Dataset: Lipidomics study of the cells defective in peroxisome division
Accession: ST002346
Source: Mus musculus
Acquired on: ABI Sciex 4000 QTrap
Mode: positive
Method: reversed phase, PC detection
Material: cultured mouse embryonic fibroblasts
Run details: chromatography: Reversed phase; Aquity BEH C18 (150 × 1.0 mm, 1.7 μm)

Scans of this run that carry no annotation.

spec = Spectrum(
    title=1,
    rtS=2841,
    productMz=[816.4, 816.1, 815.7, 815.4, 815.2, 814.9, 814.6, 814.4, 814.2, 791.4, 791.1, 790.6, 790.2, 789.8, 789.0, 788.0, 763.5, 763.1],
    ab=[833, 1204, 926, 1666, 2222, 2407, 1852, 1204, 741, 1204, 1482, 2686, 5000, 5464, 10000, 1389, 741, 833]
)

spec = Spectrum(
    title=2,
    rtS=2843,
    productMz=[816.3, 816.0, 815.8, 815.5, 815.2, 814.8, 814.5, 791.1, 790.7, 790.2, 789.7, 789.3, 788.7, 763.7, 763.5, 763.2, 762.9, 762.6],
    ab=[618, 674, 618, 1180, 843, 1011, 731, 1236, 2079, 4045, 5620, 10000, 8428, 562, 562, 899, 674, 618]
)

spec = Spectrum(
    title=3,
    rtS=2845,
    productMz=[815.3, 815.1, 814.9, 814.7, 791.1, 790.8, 790.2, 789.4, 789.0, 788.8, 788.5, 764.4, 764.2, 763.9, 763.5, 763.2, 762.9, 762.6],
    ab=[725, 777, 622, 674, 1295, 1399, 4456, 9585, 9272, 10000, 7148, 570, 622, 674, 984, 1399, 1399, 1036]
)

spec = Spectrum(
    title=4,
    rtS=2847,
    productMz=[814.9, 791.6, 791.1, 790.7, 790.4, 790.0, 789.7, 789.3, 788.8, 788.1, 764.4, 764.2, 764.0, 763.8, 763.4, 762.9, 762.5, 762.3],
    ab=[454, 496, 1447, 2231, 4172, 5000, 5703, 10000, 9502, 2396, 744, 744, 703, 1074, 1777, 1528, 1033, 703]
)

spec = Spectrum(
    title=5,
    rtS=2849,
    productMz=[791.8, 791.6, 791.1, 790.3, 789.8, 789.2, 788.8, 788.4, 765.2, 764.7, 764.2, 763.9, 763.4, 763.1, 762.9, 762.7, 762.3, 762.0],
    ab=[356, 392, 1246, 4663, 5586, 10000, 7827, 5444, 320, 569, 961, 1602, 1851, 2349, 2170, 1851, 854, 285]
)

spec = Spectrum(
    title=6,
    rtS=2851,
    productMz=[814.8, 792.1, 791.6, 791.3, 790.3, 790.0, 789.7, 789.1, 788.5, 765.0, 764.6, 764.4, 764.1, 763.9, 763.7, 763.3, 762.9, 762.6],
    ab=[341, 341, 619, 1362, 4519, 4490, 5820, 10000, 7305, 341, 619, 898, 1455, 1362, 1765, 2756, 2910, 2322]
)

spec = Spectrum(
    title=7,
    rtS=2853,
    productMz=[791.6, 791.1, 790.7, 790.2, 789.7, 789.3, 788.7, 787.8, 765.5, 765.1, 764.2, 763.9, 763.7, 763.5, 763.2, 763.0, 762.8, 762.5],
    ab=[693, 1617, 2046, 5146, 6533, 10000, 9341, 561, 297, 693, 2046, 1881, 1881, 2211, 3564, 4060, 3464, 3069]
)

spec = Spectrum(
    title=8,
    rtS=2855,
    productMz=[816.1, 791.9, 791.3, 790.2, 789.8, 789.3, 788.7, 787.9, 787.7, 765.1, 764.3, 763.6, 763.1, 762.8, 762.5, 762.0, 761.8],
    ab=[223, 478, 1433, 5000, 5225, 9966, 10000, 796, 255, 637, 2039, 3567, 4045, 4395, 2898, 573, 223]
)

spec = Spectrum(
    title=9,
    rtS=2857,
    productMz=[791.2, 790.7, 790.3, 790.0, 789.8, 789.2, 788.6, 765.5, 765.3, 765.0, 764.4, 764.1, 763.8, 763.6, 763.4, 763.1, 762.8, 762.5],
    ab=[1648, 2234, 5273, 5127, 6152, 10000, 8496, 549, 439, 806, 2197, 2966, 2930, 3479, 3955, 5640, 4541, 3589]
)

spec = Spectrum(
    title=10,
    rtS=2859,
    productMz=[791.7, 791.4, 791.1, 790.8, 790.3, 789.9, 789.3, 788.7, 765.5, 765.1, 764.8, 764.3, 764.0, 763.8, 763.5, 763.0, 762.7, 762.5],
    ab=[496, 950, 1281, 2273, 4629, 5000, 9668, 10000, 496, 826, 950, 2727, 2520, 3635, 4587, 5537, 4875, 3347]
)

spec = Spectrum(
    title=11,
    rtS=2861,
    productMz=[791.7, 791.4, 791.2, 790.9, 790.7, 790.3, 790.0, 789.4, 788.8, 788.6, 765.3, 764.9, 764.4, 764.0, 763.6, 763.0, 762.4, 762.1],
    ab=[773, 663, 1437, 1713, 2045, 4973, 5688, 10000, 9722, 8618, 552, 994, 2155, 3535, 3701, 7070, 3701, 939]
)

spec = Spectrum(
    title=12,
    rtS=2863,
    productMz=[812.2, 811.7, 791.4, 791.0, 790.7, 790.2, 789.8, 789.2, 788.6, 765.3, 764.7, 764.4, 764.1, 763.8, 763.5, 763.2, 762.9, 762.5],
    ab=[649, 584, 649, 1234, 1948, 4026, 4221, 10000, 5972, 714, 1493, 2661, 2661, 3311, 5063, 7080, 6621, 5195]
)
